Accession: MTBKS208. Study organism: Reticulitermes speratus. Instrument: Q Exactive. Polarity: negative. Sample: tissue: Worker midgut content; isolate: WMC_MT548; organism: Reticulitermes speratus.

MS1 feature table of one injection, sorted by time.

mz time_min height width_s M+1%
377.867 13.14 1.4e4 21 -
321.920 13.14 1.3e4 26 -
494.822 13.14 1.3e4 11 -
306.909 13.14 1.3e4 49 -
363.903 13.14 1.3e4 17 -
485.840 13.17 1.6e4 14 -
421.841 13.17 1.5e4 75 -
289.937 13.20 1.6e4 153 -
414.911 13.20 1.4e4 29 -
451.866 13.20 1.3e4 15 -
703.261 13.23 2.4e4 17 -
536.805 13.23 1.6e4 19 -
402.938 13.23 1.3e4 71 -
307.937 13.25 2.0e4 27 -
337.952 13.25 1.7e4 54 -
358.819 13.25 1.7e4 61 -
394.839 13.25 1.4e4 31 -
356.922 13.28 1.5e4 66 -
294.953 13.28 1.4e4 17 -
410.812 13.28 1.4e4 14 -
273.881 13.28 1.4e4 25 -
404.846 13.28 1.3e4 56 -
296.947 13.31 1.7e4 44 -
425.257 13.31 1.6e4 8 -
311.851 13.34 1.8e4 110 -
283.929 13.37 1.3e4 165 -
354.957 13.40 1.5e4 172 -
498.783 13.43 1.7e4 27 -
374.924 13.43 1.4e4 22 -
305.917 13.43 1.3e4 15 -
299.960 13.45 1.6e4 74 -
348.939 13.45 1.4e4 51 -
317.848 13.45 1.3e4 8 -
376.042 13.45 1.3e4 31 -
550.798 13.48 1.8e4 64 -
434.893 13.48 1.3e4 24 -
521.774 13.51 1.7e4 15 -
342.824 13.51 1.4e4 58 -
410.884 13.51 1.3e4 27 -
434.164 13.51 1.3e4 20 -
